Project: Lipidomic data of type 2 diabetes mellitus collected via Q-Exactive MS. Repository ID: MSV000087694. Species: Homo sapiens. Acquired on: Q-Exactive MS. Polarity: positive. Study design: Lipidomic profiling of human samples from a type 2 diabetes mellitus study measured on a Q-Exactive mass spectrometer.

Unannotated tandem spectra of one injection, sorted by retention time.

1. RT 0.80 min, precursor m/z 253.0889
• 59.061 1000
• 69.003 11
• 92.022 15
• 108.927 280
• 116.968 546
• 126.937 46
• 132.963 72
• 150.956 18
• 150.973 12
• 152.990 17
• 168.984 188
• 193.002 15
• 195.036 387
• 215.243 14
• 227.068 11

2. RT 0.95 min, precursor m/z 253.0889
• 59.061 1000
• 92.020 35
• 95.086 11
• 108.927 262
• 116.968 462
• 126.937 52
• 132.963 80
• 134.978 15
• 150.956 11
• 168.984 151
• 193.003 23
• 195.036 427
• 196.039 10

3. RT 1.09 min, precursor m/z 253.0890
• 59.061 1000
• 92.023 23
• 108.927 283
• 116.968 436
• 126.937 21
• 132.963 71
• 134.978 12
• 150.956 24
• 150.973 13
• 168.984 215
• 193.003 15
• 195.036 420
• 211.031 10

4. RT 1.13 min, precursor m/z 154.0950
• 73.077 27
• 81.070 26
• 98.097 42
• 98.985 23
• 109.076 38
• 112.095 34
• 116.968 51
• 122.949 19
• 124.099 45
• 126.102 42
• 154.096 1000

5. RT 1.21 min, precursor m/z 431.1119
• 77.943 46
• 78.879 38
• 85.065 45
• 90.977 85
• 116.968 1000
• 134.979 83
• 147.060 52
• 195.036 715
• 203.121 50
• 237.083 903
• 257.811 48

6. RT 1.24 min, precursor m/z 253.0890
• 59.061 1000
• 92.022 15
• 108.927 349
• 116.968 486
• 126.937 24
• 132.963 67
• 150.956 50
• 150.974 12
• 151.009 13
• 168.984 181
• 193.002 21
• 195.036 416
• 199.237 13
• 211.030 15

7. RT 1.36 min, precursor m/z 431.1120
• 76.982 35
• 80.948 33
• 90.977 57
• 92.020 39
• 107.883 39
• 109.946 39
• 114.843 42
• 116.968 1000
• 134.979 86
• 152.989 38
• 195.036 933
• 207.042 42
• 226.951 42
• 237.082 678
• 357.674 43

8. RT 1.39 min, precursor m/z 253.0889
• 59.037 15
• 59.061 1000
• 92.022 18
• 108.927 384
• 116.968 610
• 126.937 80
• 132.963 144
• 134.978 26
• 150.956 47
• 154.975 21
• 168.984 242
• 176.035 20
• 191.889 18
• 193.003 39
• 195.036 449
• 207.033 19
• 232.771 19
• 246.911 21

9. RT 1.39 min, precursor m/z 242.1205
• 65.070 22
• 71.066 22
• 81.012 26
• 98.976 228
• 106.066 326
• 116.986 99
• 134.996 25
• 140.002 28
• 242.120 1000

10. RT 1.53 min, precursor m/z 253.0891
• 59.061 1000
• 80.948 25
• 82.945 33
• 92.020 35
• 108.927 246
• 111.912 18
• 116.968 536
• 126.937 42
• 132.963 111
• 150.956 35
• 152.136 20
• 168.984 182
• 193.003 27
• 195.036 384
• 211.031 25

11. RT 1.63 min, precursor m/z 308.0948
• 58.066 30
• 85.029 16
• 114.066 217
• 116.968 710
• 134.978 24
• 140.143 14
• 152.989 24
• 183.041 17
• 195.036 1000
• 196.039 33
• 229.002 10
• 247.014 11

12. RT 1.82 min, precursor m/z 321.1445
• 58.066 902
• 59.069 33
• 70.066 29
• 82.066 19
• 84.081 48
• 128.071 1000
• 129.074 22
• 140.143 340
• 141.147 33
• 156.065 63
• 183.042 22
• 209.150 39
• 215.118 36
• 235.166 42
• 243.112 49
• 247.013 22
• 263.733 56
• 264.234 26
• 275.139 91
• 300.277 899
• 300.779 430
• 301.281 79

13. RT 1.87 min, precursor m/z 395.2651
• 57.071 96
• 58.065 370
• 59.061 20
• 59.069 31
• 84.081 15
• 102.091 15
• 140.143 177
• 141.147 40
• 234.123 43
• 235.107 38
• 244.108 20
• 275.175 26
• 284.181 19
• 292.201 42
• 318.181 534
• 319.184 42
• 334.212 17
• 338.296 18
• 350.207 1000
• 351.209 70
• 378.240 14
• 395.266 110

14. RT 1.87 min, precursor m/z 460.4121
• 57.071 14
• 58.066 363
• 59.050 19
• 59.069 6
• 84.081 13
• 89.060 17
• 103.076 6
• 140.143 263
• 141.147 10
• 209.151 142
• 210.154 7
• 235.166 52
• 321.276 60
• 322.279 6
• 347.291 33
• 348.286 300
• 349.289 30
• 404.349 27
• 404.849 11
• 417.293 9
• 442.307 9
• 460.412 1000

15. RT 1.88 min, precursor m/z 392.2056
• 57.071 95
• 58.066 23
• 59.050 15
• 59.061 32
• 71.086 130
• 89.060 14
• 97.065 20
• 113.060 15
• 113.132 13
• 121.029 15
• 140.144 13
• 149.023 1000
• 150.026 109
• 167.034 105
• 217.018 12
• 246.073 19
• 267.110 15
• 291.171 18
• 292.202 33
• 374.244 206
• 375.247 95
• 392.205 625

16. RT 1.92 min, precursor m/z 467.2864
• 50.029 33
• 57.071 419
• 58.066 42
• 83.049 30
• 89.060 42
• 128.071 58
• 181.060 45
• 195.036 33
• 250.118 60
• 264.134 43
• 282.144 1000
• 283.147 52
• 292.202 36
• 337.023 29
• 348.191 43
• 366.202 696
• 367.205 61
• 374.244 113
• 393.086 30
• 450.259 823
• 451.163 29
• 451.261 76

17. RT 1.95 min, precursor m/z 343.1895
• 57.071 105
• 58.066 17
• 81.070 12
• 85.029 26
• 89.060 12
• 99.044 31
• 109.101 10
• 121.076 24
• 159.032 27
• 160.016 15
• 195.138 13
• 242.105 75
• 243.089 89
• 252.090 36
• 260.176 14
• 326.163 1000
• 327.166 93

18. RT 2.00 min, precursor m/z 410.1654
• 57.071 21
• 58.066 13
• 59.061 46
• 60.081 17
• 81.070 13
• 85.029 101
• 92.021 12
• 116.968 20
• 195.036 27
• 217.018 288
• 289.103 23
• 318.181 38
• 350.208 60
• 410.165 1000

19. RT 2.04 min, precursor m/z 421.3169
• 57.071 34
• 209.128 39
• 218.129 11
• 275.175 18
• 292.201 42
• 293.185 53
• 302.186 87
• 376.259 1000
• 377.262 100
• 394.270 16
• 421.317 171

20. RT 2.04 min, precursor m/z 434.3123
• 59.061 1000
• 60.065 10
• 60.081 16
• 105.070 22
• 376.259 114
• 434.312 129

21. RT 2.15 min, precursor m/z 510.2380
• 57.070 31
• 83.048 128
• 89.059 64
• 117.009 147
• 147.020 67
• 165.031 43
• 175.015 195
• 181.026 82
• 231.078 29
• 275.067 67
• 313.119 31
• 321.028 48
• 331.130 429
• 332.134 34
• 369.181 36
• 377.091 164
• 387.192 226
• 409.117 72
• 433.154 371
• 465.180 1000
• 466.183 82
• 510.238 216

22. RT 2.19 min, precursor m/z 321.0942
• 57.071 90
• 58.066 232
• 69.070 23
• 85.065 46
• 88.076 41
• 109.101 33
• 140.143 98
• 147.021 35
• 181.085 421
• 183.043 33
• 220.900 21
• 245.078 1000
• 246.080 37
• 256.263 33
• 257.264 40
• 258.270 93
• 263.089 22
• 300.778 35

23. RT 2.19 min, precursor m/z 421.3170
• 57.071 41
• 92.024 24
• 209.128 38
• 292.201 46
• 293.184 50
• 302.186 95
• 376.259 1000
• 377.262 130
• 394.268 17
• 421.316 158

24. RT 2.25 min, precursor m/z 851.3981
• 59.050 158
• 73.029 14
• 87.045 24
• 87.081 18
• 89.060 135
• 101.060 18
• 101.096 26
• 103.076 50
• 115.112 20
• 131.107 12
• 133.086 43
• 145.122 15
• 147.101 17
• 159.138 53
• 177.112 13
• 203.164 13
• 303.120 26
• 437.193 1000
• 438.197 86

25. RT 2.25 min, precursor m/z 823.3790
• 59.050 37
• 87.045 16
• 89.060 61
• 103.076 11
• 133.086 17
• 303.118 20
• 331.128 11
• 409.175 155
• 437.193 1000
• 438.197 102
• 569.166 14

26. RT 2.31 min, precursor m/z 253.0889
• 57.070 92
• 59.061 1000
• 81.070 46
• 92.024 58
• 95.085 41
• 108.927 346
• 116.968 515
• 121.101 42
• 132.962 126
• 150.955 41
• 168.984 207
• 180.101 91
• 183.080 222
• 195.036 483
• 195.101 759
• 196.060 110
• 197.116 45
• 209.096 46
• 223.111 91
• 224.090 105
• 237.111 108
• 238.135 552

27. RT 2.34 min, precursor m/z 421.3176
• 57.071 49
• 59.050 13
• 59.061 12
• 89.060 34
• 209.128 51
• 275.175 29
• 292.201 48
• 293.185 48
• 302.186 85
• 376.259 1000
• 377.263 106
• 404.291 57
• 421.316 185

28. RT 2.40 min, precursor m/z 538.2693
• 59.050 115
• 83.050 160
• 92.020 57
• 117.010 175
• 147.020 72
• 165.031 210
• 175.015 273
• 195.036 72
• 231.077 67
• 275.067 102
• 321.028 62
• 331.130 677
• 339.039 60
• 377.091 224
• 387.192 291
• 395.101 449
• 433.153 272
• 451.164 1000
• 452.166 82
• 493.211 693
• 494.214 80
• 538.270 247

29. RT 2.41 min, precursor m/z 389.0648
• 60.081 16
• 85.029 148
• 89.060 16
• 116.968 918
• 117.971 12
• 133.086 11
• 134.978 33
• 152.989 25
• 195.036 1000
• 196.040 25
• 315.131 11
• 371.053 38

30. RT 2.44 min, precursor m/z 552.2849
• 58.066 74
• 59.061 90
• 83.050 92
• 117.010 94
• 140.143 38
• 147.021 39
• 165.031 111
• 175.015 150
• 181.026 27
• 231.078 46
• 275.067 56
• 321.028 41
• 331.130 382
• 339.039 35
• 377.091 111
• 387.193 173
• 395.102 228
• 433.154 143
• 451.164 1000
• 452.168 71
• 496.223 135
• 552.285 99

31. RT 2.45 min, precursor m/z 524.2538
• 57.071 22
• 83.050 104
• 117.010 80
• 135.021 25
• 147.020 43
• 165.031 111
• 175.015 153
• 181.026 38
• 227.047 25
• 231.078 40
• 275.067 51
• 313.120 22
• 321.028 43
• 331.130 340
• 332.133 19
• 339.039 33
• 377.091 107
• 387.193 131
• 395.101 218
• 433.153 127
• 451.164 1000
• 452.168 89

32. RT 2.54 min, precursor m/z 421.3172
• 57.071 75
• 58.066 22
• 59.061 15
• 60.081 14
• 73.029 12
• 83.050 15
• 85.029 21
• 89.060 13
• 107.086 14
• 175.016 60
• 209.128 60
• 275.173 35
• 292.200 76
• 293.033 53
• 293.186 57
• 302.186 108
• 349.096 158
• 376.259 1000
• 377.262 104
• 394.269 11
• 405.158 99
• 421.317 190

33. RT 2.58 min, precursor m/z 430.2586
• 58.066 37
• 59.061 79
• 83.050 16
• 85.066 10
• 95.086 12
• 116.968 113
• 119.086 45
• 123.080 11
• 133.065 1000
• 134.068 17
• 135.081 10
• 195.036 107
• 207.090 28
• 237.083 111
• 251.127 309
• 252.130 18

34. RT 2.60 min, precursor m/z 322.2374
• 57.071 14
• 58.066 17
• 69.070 16
• 92.021 17
• 93.070 10
• 109.101 11
• 121.102 12
• 127.072 45
• 139.073 55
• 140.143 12
• 209.151 1000
• 210.154 162
• 221.117 12
• 322.238 90

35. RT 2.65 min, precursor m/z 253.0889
• 57.071 75
• 58.066 29
• 59.061 1000
• 69.071 16
• 81.070 30
• 92.022 52
• 95.086 53
• 107.086 23
• 108.927 283
• 116.968 431
• 119.086 15
• 121.101 24
• 123.117 28
• 126.937 31
• 132.962 88
• 133.101 15
• 150.956 23
• 168.984 174
• 193.002 26
• 195.036 401
• 210.121 64
• 235.132 56

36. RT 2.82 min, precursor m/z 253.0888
• 57.071 16
• 58.066 13
• 59.061 1000
• 69.070 24
• 81.070 23
• 83.086 14
• 92.021 60
• 95.086 45
• 97.102 18
• 108.927 250
• 109.102 20
• 116.968 416
• 123.117 14
• 126.937 26
• 132.963 81
• 150.956 26
• 165.127 13
• 168.984 149
• 193.003 13
• 193.086 16
• 195.036 416
• 211.030 16

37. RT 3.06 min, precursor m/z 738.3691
• 59.050 34
• 60.081 26
• 86.097 142
• 87.044 14
• 89.060 47
• 92.020 23
• 104.107 22
• 125.000 81
• 133.086 19
• 184.073 1000
• 185.077 18
• 526.330 11
• 544.340 277
• 545.345 22

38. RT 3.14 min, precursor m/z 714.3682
• 60.082 25
• 86.097 137
• 89.060 12
• 104.107 18
• 125.000 71
• 184.073 1000
• 185.077 23
• 502.330 11
• 520.340 222
• 521.344 27

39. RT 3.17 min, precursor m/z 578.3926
• 58.066 40
• 86.097 95
• 92.023 140
• 104.108 40
• 125.000 59
• 138.027 16
• 184.073 1000
• 270.026 18
• 499.399 17
• 520.341 235
• 568.813 18

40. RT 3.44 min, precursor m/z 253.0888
• 59.061 1000
• 92.021 54
• 95.086 20
• 108.927 259
• 109.102 13
• 116.968 460
• 123.083 11
• 126.937 28
• 132.963 92
• 147.080 16
• 150.956 21
• 150.973 13
• 159.866 11
• 162.072 12
• 168.984 206
• 193.002 17
• 195.036 451
• 201.798 15
• 211.032 16

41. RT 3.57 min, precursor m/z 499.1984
• 57.071 64
• 59.050 52
• 59.061 221
• 60.082 71
• 71.086 74
• 85.102 21
• 86.097 194
• 87.100 48
• 89.060 17
• 92.022 26
• 104.107 23
• 125.000 83
• 129.055 18
• 184.073 812
• 185.077 292
• 186.078 296
• 187.012 92
• 187.080 17
• 250.984 457
• 393.180 59
• 457.152 361
• 499.198 1000

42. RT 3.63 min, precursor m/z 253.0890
• 59.061 1000
• 67.055 21
• 69.071 34
• 92.023 25
• 95.086 42
• 108.927 438
• 109.101 35
• 116.968 582
• 126.937 40
• 132.963 122
• 150.956 46
• 168.984 236
• 193.003 38
• 195.036 451

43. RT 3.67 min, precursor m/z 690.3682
• 60.082 24
• 86.097 119
• 104.107 17
• 125.000 64
• 184.073 1000
• 185.077 22
• 478.329 14
• 496.339 253
• 497.343 26

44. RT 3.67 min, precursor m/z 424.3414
• 57.071 27
• 60.081 114
• 67.055 39
• 69.070 43
• 81.070 105
• 85.029 1000
• 89.060 31
• 93.070 36
• 95.086 55
• 107.085 50
• 109.101 41
• 121.101 34
• 135.116 28
• 147.118 32
• 149.132 28
• 161.133 41
• 184.073 95
• 311.989 27
• 371.295 308
• 387.325 49
• 388.326 35
• 424.340 637

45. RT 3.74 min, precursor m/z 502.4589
• 55.941 5
• 57.071 6
• 58.066 371
• 83.050 10
• 84.081 12
• 86.097 14
• 89.060 5
• 140.143 234
• 141.147 6
• 209.150 17
• 235.166 6
• 251.197 112
• 252.201 5
• 277.213 65
• 313.119 6
• 348.286 7
• 363.322 73
• 364.326 7
• 389.338 41
• 390.334 164
• 391.335 15
• 502.459 1000

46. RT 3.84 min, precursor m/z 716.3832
• 58.040 11
• 59.050 12
• 60.082 28
• 73.029 11
• 86.097 125
• 89.060 11
• 92.020 10
• 104.107 16
• 125.000 71
• 184.073 1000
• 185.077 15
• 504.344 17
• 522.355 230
• 523.359 28

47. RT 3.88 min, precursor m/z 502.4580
• 58.066 376
• 84.081 6
• 92.020 13
• 104.107 10
• 133.101 7
• 140.143 240
• 209.150 9
• 251.197 107
• 277.213 67
• 363.324 76
• 389.339 36
• 390.334 162
• 391.338 10
• 497.837 5
• 502.458 1000

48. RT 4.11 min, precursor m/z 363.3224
• 57.071 16
• 92.021 52
• 109.101 13
• 139.072 12
• 209.151 222
• 219.060 37
• 251.159 11
• 251.197 1000
• 252.200 36
• 336.167 11
• 363.322 999

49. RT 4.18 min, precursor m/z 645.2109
• 59.050 49
• 59.061 79
• 89.060 46
• 92.023 179
• 130.122 55
• 315.099 280
• 317.116 52
• 471.197 75
• 498.177 41
• 499.191 280
• 509.171 133
• 513.206 142
• 523.190 126
• 526.175 46
• 527.183 224
• 541.203 325
• 551.182 182
• 559.211 47
• 569.194 1000
• 570.200 72
• 601.219 207
• 645.209 259

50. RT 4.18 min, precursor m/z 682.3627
• 57.071 131
• 83.050 177
• 92.018 25
• 92.024 39
• 141.070 21
• 147.117 200
• 159.080 25
• 175.016 30
• 227.047 27
• 239.046 102
• 337.023 535
• 393.087 254
• 469.119 63
• 525.179 405
• 526.182 19
• 581.145 20
• 581.242 807
• 582.247 109
• 637.305 900
• 637.412 29
• 638.306 177
• 682.363 1000

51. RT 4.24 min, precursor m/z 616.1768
• 59.050 6
• 61.904 6
• 61.907 16
• 73.029 9
• 76.898 6
• 85.102 7
• 89.060 34
• 92.020 6
• 151.958 7
• 235.744 7
• 236.799 7
• 271.002 7
• 497.145 13
• 498.150 304
• 499.153 44
• 557.163 513
• 558.165 65
• 616.176 1000

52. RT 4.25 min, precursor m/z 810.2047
• 61.908 20
• 92.021 30
• 184.073 24
• 498.150 143
• 499.153 19
• 557.163 439
• 558.166 70
• 615.176 23
• 616.176 1000
• 617.179 161
• 810.202 52

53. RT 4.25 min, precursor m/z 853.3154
• 89.060 38
• 92.021 34
• 184.073 12
• 217.018 1000
• 497.142 10
• 498.152 71
• 499.155 17
• 511.159 38
• 557.164 176
• 558.165 114
• 559.149 16
• 570.171 12
• 614.161 75
• 616.176 291
• 617.180 271
• 618.182 19
• 659.287 295
• 660.287 33
• 674.706 11

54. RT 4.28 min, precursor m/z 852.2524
• 61.908 15
• 89.060 17
• 92.019 13
• 92.024 11
• 217.018 50
• 326.837 11
• 406.328 10
• 435.358 11
• 498.152 134
• 499.147 11
• 556.168 11
• 557.163 442
• 558.164 55
• 612.156 13
• 615.171 10
• 616.072 12
• 616.176 1000
• 616.249 14
• 616.281 17
• 617.179 128
• 852.250 86

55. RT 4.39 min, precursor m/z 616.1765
• 59.061 5
• 61.905 7
• 61.908 27
• 69.071 8
• 89.060 8
• 116.968 24
• 184.075 10
• 195.036 31
• 227.970 6
• 309.339 7
• 388.009 7
• 470.112 8
• 497.147 9
• 498.150 280
• 499.152 23
• 556.169 9
• 557.073 9
• 557.163 453
• 557.252 13
• 558.167 76
• 616.176 1000

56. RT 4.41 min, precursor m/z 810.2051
• 61.908 20
• 92.021 14
• 184.074 21
• 498.150 123
• 557.163 437
• 558.165 61
• 615.171 24
• 616.176 1000
• 617.180 146
• 810.202 52

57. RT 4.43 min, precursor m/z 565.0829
• 89.060 106
• 116.968 618
• 118.984 36
• 133.086 35
• 134.979 31
• 159.015 34
• 184.856 49
• 192.898 32
• 195.036 1000
• 196.039 24
• 268.950 57
• 310.995 59
• 329.007 102
• 353.044 24
• 371.054 678
• 372.056 33
• 547.329 27

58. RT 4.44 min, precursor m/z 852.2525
• 60.997 10
• 61.908 11
• 104.108 14
• 184.073 27
• 196.195 11
• 199.093 14
• 450.774 17
• 498.149 171
• 557.163 461
• 558.164 65
• 615.173 20
• 616.176 1000
• 616.255 14
• 616.280 19
• 617.178 162
• 852.245 69

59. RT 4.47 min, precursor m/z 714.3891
• 57.071 78
• 83.050 555
• 129.070 32
• 147.117 96
• 175.015 49
• 181.026 747
• 184.073 33
• 189.031 209
• 227.047 147
• 241.061 76
• 245.094 86
• 257.057 39
• 283.109 86
• 313.120 292
• 369.182 604
• 370.186 51
• 557.207 224
• 613.268 285
• 614.268 53
• 669.330 1000
• 670.333 151
• 714.388 292

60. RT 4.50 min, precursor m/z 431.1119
• 58.066 27
• 67.055 24
• 69.071 21
• 79.055 26
• 81.070 51
• 85.065 45
• 92.020 101
• 95.086 26
• 99.920 25
• 107.086 26
• 109.101 31
• 116.968 994
• 123.117 39
• 133.853 26
• 134.978 98
• 152.989 39
• 159.116 28
• 195.036 1000
• 237.083 758
• 394.290 34
• 413.340 39

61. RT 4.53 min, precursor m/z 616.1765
• 58.066 15
• 58.913 9
• 59.061 10
• 61.905 10
• 61.907 16
• 84.081 10
• 89.060 20
• 116.968 16
• 120.942 10
• 123.118 11
• 184.073 20
• 195.036 14
• 287.980 12
• 323.933 12
• 421.416 46
• 422.263 12
• 497.148 18
• 498.150 248
• 528.870 11
• 557.163 479
• 558.168 56
• 616.176 1000

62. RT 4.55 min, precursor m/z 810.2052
• 61.908 13
• 184.073 24
• 498.149 111
• 499.151 21
• 557.163 439
• 557.251 11
• 558.166 43
• 615.179 11
• 616.071 11
• 616.176 1000
• 616.254 15
• 617.178 141
• 810.204 61

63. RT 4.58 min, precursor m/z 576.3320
• 69.034 20
• 83.050 18
• 100.112 16
• 104.107 34
• 107.086 11
• 111.044 15
• 116.968 17
• 119.086 1000
• 120.089 41
• 129.055 11
• 133.065 131
• 135.080 33
• 146.092 13
• 184.073 31
• 195.036 40
• 263.128 61
• 307.119 12
• 397.200 34
• 531.274 110
• 532.276 19
